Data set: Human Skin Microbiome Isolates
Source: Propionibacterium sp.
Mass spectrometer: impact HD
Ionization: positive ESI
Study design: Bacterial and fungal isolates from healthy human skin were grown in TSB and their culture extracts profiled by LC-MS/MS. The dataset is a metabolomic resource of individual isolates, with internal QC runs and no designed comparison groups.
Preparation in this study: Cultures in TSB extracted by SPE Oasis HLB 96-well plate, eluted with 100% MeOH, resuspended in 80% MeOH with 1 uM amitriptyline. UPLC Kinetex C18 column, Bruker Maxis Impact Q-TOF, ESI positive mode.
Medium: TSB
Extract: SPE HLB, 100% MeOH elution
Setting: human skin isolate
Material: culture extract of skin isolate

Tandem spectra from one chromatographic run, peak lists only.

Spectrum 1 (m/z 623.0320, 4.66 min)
Product m/z,rel_int
289.9303,8
331.9436,14
351.9502,11
393.9623,25
413.9698,16
415.9660,14
455.9828,20
457.9784,6
475.9883,24
477.9847,39
540.0034,100
541.0052,9
558.0149,32
623.0306,86

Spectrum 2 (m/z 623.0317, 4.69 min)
Product m/z,rel_int
289.9309,8
331.9434,15
351.9506,10
393.9629,27
413.9705,17
415.9661,15
455.9822,21
457.9778,6
475.9900,23
477.9847,37
540.0037,100
541.0059,9
558.0155,31
623.0322,78

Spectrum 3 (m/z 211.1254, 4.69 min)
Product m/z,rel_int
70.0300,75
86.0625,38
98.0293,85
110.0316,13
111.9994,16
114.0614,40
127.0601,18
130.9755,14
138.1014,67
153.0415,18
154.0499,100
155.1302,27
183.1284,36
211.1253,72

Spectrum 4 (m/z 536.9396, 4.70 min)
Product m/z,rel_int
70.0302,41
84.0490,19
116.0429,16
120.0528,28
129.0748,38
136.0503,28
169.1113,27
197.1079,23
226.1375,28
255.2155,44
263.1247,100
264.1312,21
461.1830,52
535.2506,26

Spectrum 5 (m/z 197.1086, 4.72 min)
Product m/z,rel_int
70.0306,41
91.0225,28
98.0291,65
98.9446,15
105.0032,42
111.9989,17
116.9571,13
119.0218,38
124.0849,43
141.1127,13
153.0435,23
154.0492,100
169.1098,21
197.1071,33

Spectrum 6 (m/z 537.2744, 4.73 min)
Product m/z,rel_int
70.0296,41
84.0478,21
120.0532,16
129.0747,42
136.0493,16
169.1099,33
217.1138,29
226.1377,39
245.1108,19
263.1240,100
264.1275,15
461.1815,45
479.1931,15
535.2453,16

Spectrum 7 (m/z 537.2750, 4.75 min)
Product m/z,rel_int
70.0292,28
84.0472,19
120.0527,20
129.0754,35
136.0497,14
169.1102,21
217.1146,19
226.1373,15
240.1164,11
263.1242,54
443.1720,21
461.1841,100
462.1841,29
479.1912,30

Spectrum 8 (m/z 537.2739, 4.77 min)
Product m/z,rel_int
70.0297,14
129.0750,14
136.0499,9
169.1112,13
197.1064,7
217.1151,7
226.1371,12
263.1231,40
264.1281,9
423.1691,7
443.1698,14
461.1832,100
462.1842,25
479.1949,31

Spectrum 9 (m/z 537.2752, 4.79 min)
Product m/z,rel_int
70.0297,13
84.0474,13
120.0530,8
129.0747,28
136.0492,11
169.1105,15
217.1174,10
226.1394,12
263.1244,33
423.1678,10
443.1732,18
461.1805,100
462.1857,28
479.1925,20

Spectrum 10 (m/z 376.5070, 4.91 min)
Product m/z,rel_int
70.0310,5
110.0409,5
120.0533,11
129.0755,9
130.9758,12
136.0497,4
148.9869,13
167.0014,6
223.0324,8
255.2165,100
256.2195,19
318.2303,20
358.1872,4
374.3123,6

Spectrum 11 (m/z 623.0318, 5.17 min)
Product m/z,rel_int
289.9302,7
331.9427,13
351.9495,8
393.9631,23
413.9693,16
415.9649,14
455.9829,20
457.9781,6
475.9892,21
477.9849,38
540.0035,100
541.0074,9
558.0145,33
623.0319,86

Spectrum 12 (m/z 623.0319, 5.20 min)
Product m/z,rel_int
289.9296,8
331.9438,14
351.9511,7
393.9629,25
413.9703,16
415.9662,16
455.9826,20
457.9787,7
475.9899,26
477.9852,40
540.0039,100
541.0044,8
558.0142,31
623.0312,78

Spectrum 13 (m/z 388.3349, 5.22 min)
Product m/z,rel_int
70.0308,2
88.0431,4
110.0428,4
114.0635,12
130.9763,4
132.0755,57
133.0780,5
150.0865,4
166.9999,2
283.2497,100
284.2534,21
285.2538,2
388.3346,14

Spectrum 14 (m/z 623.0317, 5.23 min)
Product m/z,rel_int
289.9305,9
331.9433,14
351.9505,10
393.9636,27
413.9694,16
415.9657,15
455.9820,20
457.9772,7
475.9890,27
477.9849,38
540.0042,100
541.0050,10
558.0151,34
623.0320,84

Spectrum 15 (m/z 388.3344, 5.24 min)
Product m/z,rel_int
70.0308,3
88.0418,4
114.0626,10
130.9733,5
132.0761,72
133.0776,8
148.9876,4
150.0869,11
167.0616,3
176.9860,3
283.2504,100
284.2552,19
285.2534,4
388.3343,13

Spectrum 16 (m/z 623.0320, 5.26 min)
Product m/z,rel_int
289.9301,7
331.9430,14
351.9514,13
393.9629,26
413.9702,17
415.9662,17
455.9821,20
457.9774,6
475.9888,25
477.9854,41
540.0038,100
541.0065,11
558.0141,32
623.0313,77

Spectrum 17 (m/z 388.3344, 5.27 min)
Product m/z,rel_int
114.0622,8
129.0747,4
132.0755,62
133.0789,10
150.0888,8
207.0133,6
223.0462,16
225.0254,37
226.0250,9
283.2495,100
284.2534,21
299.0482,17
300.0499,5
388.3305,14

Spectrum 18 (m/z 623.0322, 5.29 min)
Product m/z,rel_int
289.9310,8
331.9437,12
351.9511,10
393.9622,26
413.9711,16
415.9670,14
455.9810,21
457.9792,6
475.9892,23
477.9844,39
540.0032,100
541.0059,9
558.0150,32
623.0316,81

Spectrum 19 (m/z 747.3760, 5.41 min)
Product m/z,rel_int
84.0500,2
195.0630,3
203.0838,2
211.0551,3
340.1924,2
360.1763,2
518.2739,4
520.2913,3
536.2870,2
537.2944,2
568.2869,4
691.3151,2
730.3712,5
747.3768,100

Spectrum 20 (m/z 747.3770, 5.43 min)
Product m/z,rel_int
86.0624,3
143.0606,3
148.9849,3
195.0636,6
211.0588,3
263.1255,4
327.1453,2
479.2275,3
537.3032,3
569.2860,3
674.3149,2
691.3124,2
747.3765,100

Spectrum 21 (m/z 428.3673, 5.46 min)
Product m/z,rel_int
84.0470,3
86.0637,3
95.0540,3
121.0740,4
129.0749,5
136.0509,3
155.0574,4
212.0839,3
309.2657,100
310.2703,24
311.2740,5
324.3152,3
428.3669,5

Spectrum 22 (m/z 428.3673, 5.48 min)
Product m/z,rel_int
81.0361,3
83.0524,4
84.0480,4
95.0545,5
309.2659,100
310.2711,27
311.2746,7
333.0673,4
428.3612,5

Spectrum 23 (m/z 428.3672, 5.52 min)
Product m/z,rel_int
97.0329,4
121.0726,5
197.0614,4
277.1259,4
309.2660,100
310.2690,34
311.2800,13
428.3619,12

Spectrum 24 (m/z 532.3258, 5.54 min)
Product m/z,rel_int
84.0482,11
102.0597,16
129.0752,17
130.9785,9
136.0520,9
217.1185,9
226.1352,12
263.1271,18
307.0919,9
311.2842,100
312.2867,46
529.3412,18
530.3484,12
532.3217,14

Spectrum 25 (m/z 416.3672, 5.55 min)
Product m/z,rel_int
119.0573,2
283.2495,16
284.2551,5
297.2662,100
298.2681,19
416.3653,5

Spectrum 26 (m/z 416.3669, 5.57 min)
Product m/z,rel_int
119.0559,3
155.0576,3
283.2502,77
284.2528,15
297.2653,100
298.2692,25
416.3635,8

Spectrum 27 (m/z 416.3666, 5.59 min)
Product m/z,rel_int
119.0590,3
283.2492,100
284.2519,24
285.2512,4
297.2661,62
298.2706,17
416.3655,7

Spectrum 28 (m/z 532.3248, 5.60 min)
Product m/z,rel_int
70.0283,20
129.0749,21
136.0498,31
169.1169,18
198.1111,22
229.1360,41
263.1242,54
311.2836,100
312.2862,30
326.1614,20
363.1607,27
443.3524,25
529.3516,21

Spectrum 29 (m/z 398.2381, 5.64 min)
Product m/z,rel_int
109.0722,5
133.0723,3
151.0495,3
283.2499,6
396.1623,11
398.2376,100

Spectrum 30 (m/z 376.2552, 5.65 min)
Product m/z,rel_int
86.0277,23
98.0305,5
117.0419,17
119.0576,62
120.0581,6
131.0593,22
145.0759,100
146.0802,12
157.0780,13
159.0926,62
160.0981,8
185.1120,12
249.1479,6
376.2546,22

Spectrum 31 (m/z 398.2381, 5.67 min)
Product m/z,rel_int
133.0385,3
149.1062,3
283.2488,6
355.2032,2
396.2206,3
398.2381,100

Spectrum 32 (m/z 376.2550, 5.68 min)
Product m/z,rel_int
86.0278,14
91.0231,6
117.0419,35
119.0573,79
120.0608,8
131.0588,30
143.0610,6
145.0763,100
146.0801,23
157.0774,7
159.0930,66
160.0955,7
185.1094,6
376.2556,11

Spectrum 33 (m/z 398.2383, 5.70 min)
Product m/z,rel_int
283.2505,4
398.2378,100

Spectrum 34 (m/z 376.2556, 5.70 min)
Product m/z,rel_int
86.0284,13
91.0227,4
117.0409,23
119.0576,80
120.0602,13
129.0416,5
130.9764,4
131.0596,18
143.0583,4
145.0762,100
146.0800,18
159.0930,55
185.1103,7
376.2528,5

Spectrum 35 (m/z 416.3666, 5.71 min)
Product m/z,rel_int
88.0438,6
114.0632,7
132.0754,67
133.0785,6
150.0887,5
283.2482,3
311.2827,100
312.2874,21
416.3657,12

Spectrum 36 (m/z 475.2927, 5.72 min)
Product m/z,rel_int
147.0918,2
174.9950,3
251.0309,100
252.0349,15
269.0417,2
307.0974,70
308.1024,17
363.1617,54
364.1650,11
419.2279,2

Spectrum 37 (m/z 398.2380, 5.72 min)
Product m/z,rel_int
397.1828,6
398.2389,100

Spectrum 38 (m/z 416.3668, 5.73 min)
Product m/z,rel_int
70.0307,4
88.0426,7
114.0631,10
132.0753,76
133.0794,13
150.0872,8
251.0339,3
283.2484,2
297.2654,3
311.2834,100
312.2849,29
416.3636,21

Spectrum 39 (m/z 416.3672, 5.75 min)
Product m/z,rel_int
88.0438,8
97.0698,3
114.0628,13
132.0760,69
133.0785,7
150.0908,7
251.0319,3
283.2478,4
311.2816,100
312.2861,32
313.2900,6
416.3662,27

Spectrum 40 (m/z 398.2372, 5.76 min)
Product m/z,rel_int
159.0936,19
283.2496,16
398.2371,100

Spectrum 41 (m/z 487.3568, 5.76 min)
Product m/z,rel_int
84.0468,2
120.0519,2
129.0723,2
136.0472,3
165.0679,3
211.0562,3
229.1409,3
363.1618,3
485.1048,10
487.3558,100

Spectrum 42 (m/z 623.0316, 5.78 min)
Product m/z,rel_int
289.9302,7
331.9431,11
351.9505,8
393.9628,23
413.9706,14
415.9658,12
455.9825,19
457.9784,6
475.9897,22
477.9843,36
540.0035,100
541.0062,8
558.0148,28
623.0306,84

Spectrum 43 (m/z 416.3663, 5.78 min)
Product m/z,rel_int
85.0694,3
88.0437,7
114.0632,9
132.0765,66
133.0784,9
150.0867,4
251.0314,7
252.0476,3
283.2520,5
307.0955,4
311.2819,100
312.2873,17

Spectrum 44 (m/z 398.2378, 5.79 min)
Product m/z,rel_int
123.0126,12
155.0550,12
283.2493,35
297.2650,19
340.3423,14
398.2376,100

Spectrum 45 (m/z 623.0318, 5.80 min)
Product m/z,rel_int
289.9291,7
331.9436,14
351.9503,12
393.9625,26
413.9698,16
415.9665,15
455.9825,22
457.9771,8
475.9894,25
477.9844,38
540.0038,100
541.0068,9
558.0146,31
623.0309,80

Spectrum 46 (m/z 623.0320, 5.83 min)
Product m/z,rel_int
289.9312,6
331.9438,10
351.9495,9
393.9631,25
413.9707,17
415.9659,13
455.9832,21
457.9774,6
475.9897,25
477.9840,36
540.0037,100
541.0074,9
558.0151,32
623.0312,86

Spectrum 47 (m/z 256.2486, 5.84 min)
Product m/z,rel_int
88.0430,15
95.0553,3
102.0607,10
105.0431,3
115.0258,3
116.0760,3
130.0973,5
130.9763,4
148.9884,3
214.2029,3
256.2482,100

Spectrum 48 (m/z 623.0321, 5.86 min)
Product m/z,rel_int
269.9228,6
289.9299,9
331.9421,15
351.9507,9
393.9629,26
413.9698,15
415.9649,15
455.9807,21
475.9887,21
477.9847,41
540.0034,100
541.0069,11
558.0154,33
623.0308,90

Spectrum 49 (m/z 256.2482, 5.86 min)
Product m/z,rel_int
88.0445,8
102.0622,7
116.0797,12
144.1134,4
200.1801,4
256.2489,100

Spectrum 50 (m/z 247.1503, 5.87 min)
Product m/z,rel_int
98.0288,10
107.0298,9
120.0522,28
124.0596,100
125.0624,10
148.0632,26
154.0495,24
155.0536,5
165.0903,10

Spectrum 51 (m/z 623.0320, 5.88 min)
Product m/z,rel_int
289.9299,8
331.9428,12
351.9496,11
393.9635,26
413.9696,16
415.9652,14
455.9822,20
457.9771,9
475.9899,24
477.9849,40
540.0035,100
541.0064,10
558.0143,33
623.0313,84

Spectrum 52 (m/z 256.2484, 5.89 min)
Product m/z,rel_int
88.0435,14
102.0615,11
116.0812,10
130.0980,5
158.1293,7
172.1467,5
256.2476,100

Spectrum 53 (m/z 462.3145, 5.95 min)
Product m/z,rel_int
333.1576,4
350.1881,15
351.1917,8
352.2003,5
459.3115,3
459.3499,6
460.3463,4
462.3124,100

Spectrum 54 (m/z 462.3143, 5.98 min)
Product m/z,rel_int
128.9253,5
220.0400,4
225.0233,6
350.1876,31
351.1901,4
459.3599,4
460.3581,4
462.3149,100

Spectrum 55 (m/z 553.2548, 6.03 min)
Product m/z,rel_int
86.0643,10
183.1277,15
211.1265,21
229.1355,32
244.1130,11
298.3371,7
326.1928,7
340.3042,19
419.1762,7
483.2370,11
550.3703,7
550.6265,82
551.6224,26
553.2531,100

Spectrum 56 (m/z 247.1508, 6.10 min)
Product m/z,rel_int
83.0260,6
98.0295,8
107.0316,11
120.0536,13
124.0592,100
148.0626,20
153.0430,5
154.0494,14
165.0924,7

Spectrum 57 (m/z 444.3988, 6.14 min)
Product m/z,rel_int
136.0536,4
311.2824,100
312.2852,28
313.2886,4
325.3005,6
444.4006,12

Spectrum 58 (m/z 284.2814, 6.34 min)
Product m/z,rel_int
83.0534,3
88.0438,11
95.0559,4
97.0718,4
102.0618,7
107.0568,6
121.0733,4
125.0654,3
135.0923,3
284.2814,100

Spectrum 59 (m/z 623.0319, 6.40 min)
Product m/z,rel_int
269.9231,6
289.9299,8
331.9429,13
351.9502,8
393.9630,24
413.9691,15
415.9667,12
455.9826,22
475.9904,23
477.9858,40
540.0041,100
541.0064,10
558.0152,36
623.0317,86

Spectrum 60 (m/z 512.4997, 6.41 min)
Product m/z,rel_int
102.0623,6
184.8668,8
228.2141,15
237.0901,5
256.2486,100
257.2516,17
274.2618,7
283.2479,60
284.2507,8
311.2776,6
377.1795,5
512.5023,41

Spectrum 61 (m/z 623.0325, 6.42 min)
Product m/z,rel_int
269.9221,6
289.9291,10
331.9432,13
351.9499,9
393.9629,23
413.9698,15
415.9659,14
455.9826,18
475.9896,21
477.9853,37
540.0026,100
541.0062,8
558.0144,36
623.0323,84

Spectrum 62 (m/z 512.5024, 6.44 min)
Product m/z,rel_int
102.0602,6
137.0352,7
184.8671,9
256.2482,100
257.2510,21
275.2628,6
283.2514,87
284.2532,18
311.2875,7
509.3416,6
510.3138,5
512.5028,54

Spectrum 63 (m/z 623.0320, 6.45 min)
Product m/z,rel_int
289.9297,8
331.9426,14
351.9489,9
393.9630,26
413.9705,17
415.9658,13
455.9814,22
457.9784,7
475.9892,24
477.9854,38
540.0038,100
541.0058,11
558.0153,32
623.0324,81

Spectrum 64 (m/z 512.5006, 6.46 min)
Product m/z,rel_int
102.0611,8
179.0824,6
228.2127,5
256.2487,100
257.2527,13
274.2594,15
283.2488,66
284.2499,16
311.2823,7
512.5001,67

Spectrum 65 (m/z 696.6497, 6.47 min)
Product m/z,rel_int
235.1095,2
305.1015,2
311.2834,100
312.2859,29
313.2917,3
523.4683,3
693.4904,2
694.4564,3
696.6478,16

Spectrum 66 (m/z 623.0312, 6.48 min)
Product m/z,rel_int
289.9300,8
331.9435,16
351.9508,12
393.9630,25
413.9704,16
415.9659,14
455.9825,23
457.9793,7
475.9886,25
477.9843,40
540.0037,100
541.0096,9
558.0150,35
623.0323,87

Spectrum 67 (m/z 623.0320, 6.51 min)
Product m/z,rel_int
289.9302,8
331.9429,14
351.9522,9
393.9644,26
413.9704,18
415.9663,14
455.9836,21
457.9805,5
475.9901,23
477.9846,37
540.0040,100
541.0060,10
558.0147,33
623.0319,92

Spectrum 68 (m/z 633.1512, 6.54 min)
Product m/z,rel_int
189.0653,2
286.9999,4
295.1021,2
355.0693,3
537.4865,2
631.3276,2
631.4484,3
631.4876,2
633.1486,100

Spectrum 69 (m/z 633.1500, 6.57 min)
Product m/z,rel_int
184.8669,3
223.0471,2
225.0431,2
237.0923,2
281.0509,2
286.9939,3
299.0453,2
355.0624,2
356.0634,4
357.0519,5
631.3072,3
631.3926,2
631.4791,6
633.1478,100

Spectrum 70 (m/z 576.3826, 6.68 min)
Product m/z,rel_int
102.0995,2
184.8695,2
197.0577,2
200.9369,2
255.1111,2
333.1957,2
437.1891,2
515.4012,2
573.3165,2
573.3810,2
573.4429,7
574.3853,2
576.3816,100

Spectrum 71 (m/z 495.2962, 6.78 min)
Product m/z,rel_int
123.0141,6
181.0615,8
184.8674,14
226.9349,5
251.0680,5
325.1494,5
441.2105,8
493.2479,6
493.3110,6
495.2933,100

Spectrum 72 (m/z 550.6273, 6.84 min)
Product m/z,rel_int
179.0843,2
183.1289,2
184.8685,4
211.1247,3
229.1395,12
298.3360,7
377.1808,2
395.1983,3
509.3164,4
510.3189,2
511.2883,2
547.3520,2
547.4642,2
550.6271,100

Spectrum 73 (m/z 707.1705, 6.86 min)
Product m/z,rel_int
165.0291,2
171.0775,2
242.8345,2
495.2592,3
551.3333,3
552.3207,2
607.3940,3
608.3876,3
663.4505,3
704.4893,2
704.5579,3
705.3839,4
705.4763,3
707.1703,100

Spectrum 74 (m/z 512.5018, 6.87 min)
Product m/z,rel_int
88.0423,7
102.0603,9
184.8701,7
209.0595,8
228.2156,10
256.2489,100
257.2499,16
283.2498,89
284.2525,12
311.2824,7
509.2634,8
509.3103,25
510.3223,16
512.4974,65

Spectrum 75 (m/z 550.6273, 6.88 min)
Product m/z,rel_int
158.9407,3
183.1285,5
184.8695,4
197.1120,3
200.1188,3
211.1216,4
229.1360,12
253.1285,2
295.1364,2
298.3387,3
509.3146,3
510.3155,3
547.4619,3
550.6275,100

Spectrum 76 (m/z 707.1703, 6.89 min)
Product m/z,rel_int
123.0145,2
184.8677,2
226.9351,1
286.9937,2
311.2906,1
355.0591,4
357.0615,2
360.0211,2
495.2634,2
551.3346,2
607.3947,3
705.2769,1
705.5125,3
707.1701,100

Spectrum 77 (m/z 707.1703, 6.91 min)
Product m/z,rel_int
73.0113,2
200.9328,1
300.0498,2
311.2854,1
355.0580,3
357.0616,3
495.2670,2
551.3217,3
607.3970,2
608.3981,2
663.4515,2
705.4156,2
705.4849,3
707.1693,100

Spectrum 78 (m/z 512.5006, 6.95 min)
Product m/z,rel_int
102.0609,6
184.8683,8
228.2218,8
239.0673,8
256.2488,100
257.2517,13
267.1027,9
274.2567,12
283.2492,91
284.2512,8
311.2822,13
509.2498,6
509.3190,11
512.5015,58

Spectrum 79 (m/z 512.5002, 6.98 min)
Product m/z,rel_int
123.0151,11
184.8682,5
197.0566,7
228.2147,11
237.0925,5
256.2497,93
257.2533,20
274.2585,10
283.2493,100
284.2534,27
311.2831,12
509.2253,6
509.3042,5
512.4974,43

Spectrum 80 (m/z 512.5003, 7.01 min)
Product m/z,rel_int
184.8683,14
209.0587,5
256.2480,99
257.2538,20
274.2618,5
283.2498,100
284.2511,21
311.2793,7
325.1471,6
509.3045,5
510.2579,8
512.5007,61

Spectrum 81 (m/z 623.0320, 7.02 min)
Product m/z,rel_int
289.9289,9
331.9434,14
351.9488,9
393.9615,21
413.9712,13
415.9643,14
455.9817,20
457.9792,7
475.9899,25
477.9848,38
540.0042,100
541.0040,9
558.0143,30
623.0328,84

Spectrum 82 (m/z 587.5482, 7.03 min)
Product m/z,rel_int
123.0135,1
171.0376,1
184.8674,1
227.1088,1
487.4073,1
519.2598,3
529.4156,1
585.3830,1
585.4608,2
585.5347,1
587.5474,100

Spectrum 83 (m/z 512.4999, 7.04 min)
Product m/z,rel_int
123.0147,6
184.8662,12
256.2485,89
257.2518,13
274.2602,9
283.2509,100
284.2543,19
311.2859,8
509.2707,5
510.5178,7
512.5021,52

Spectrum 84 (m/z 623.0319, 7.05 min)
Product m/z,rel_int
289.9298,8
331.9435,11
351.9517,9
393.9642,23
413.9682,14
415.9643,15
455.9822,19
457.9786,7
475.9885,25
477.9854,38
540.0043,100
541.0063,9
558.0160,34
623.0319,89

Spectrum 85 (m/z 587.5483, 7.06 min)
Product m/z,rel_int
123.0133,1
181.0612,1
184.8665,1
249.0976,1
255.2166,1
519.2604,2
584.2734,1
584.4700,1
585.4360,2
585.5341,2
587.5475,100

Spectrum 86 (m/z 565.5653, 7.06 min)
Product m/z,rel_int
184.8683,10
267.2545,7
281.2815,18
282.2652,96
283.2690,19
284.2821,9
299.2953,13
309.3130,20
310.2991,100
311.3011,28
312.3119,10
327.3273,14
563.2986,7
563.3732,6

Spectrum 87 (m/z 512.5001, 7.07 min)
Product m/z,rel_int
123.0151,14
158.9433,6
184.8655,16
228.2162,8
237.0939,7
256.2493,90
257.2535,24
274.2576,12
283.2495,100
284.2520,15
311.2827,11
312.2846,6
509.3249,6
512.5033,45

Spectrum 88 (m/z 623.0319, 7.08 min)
Product m/z,rel_int
289.9294,7
331.9429,11
351.9511,7
393.9618,19
395.9597,6
413.9697,14
415.9651,12
455.9831,16
475.9881,20
477.9860,35
540.0042,100
541.0081,10
558.0145,30
623.0319,81

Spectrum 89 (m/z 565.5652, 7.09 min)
Product m/z,rel_int
281.2814,18
282.2653,100
283.2661,16
284.2798,10
299.2923,21
300.2982,6
309.3138,17
310.2978,95
311.3009,27
312.3148,5
327.3244,17
328.3325,4
563.3924,5
565.5710,5

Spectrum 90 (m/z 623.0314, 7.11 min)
Product m/z,rel_int
289.9315,6
331.9443,13
351.9505,9
393.9626,24
413.9702,13
415.9637,14
455.9821,21
457.9805,7
475.9910,17
477.9854,36
540.0035,100
541.0079,9
558.0142,30
623.0320,84

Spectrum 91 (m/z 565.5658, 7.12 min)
Product m/z,rel_int
158.9419,4
267.2552,5
281.2828,13
282.2665,100
283.2682,14
284.2811,6
299.2921,18
300.2989,4
309.3140,16
310.2986,79
311.3005,19
312.3139,8
327.3265,24
563.3965,4
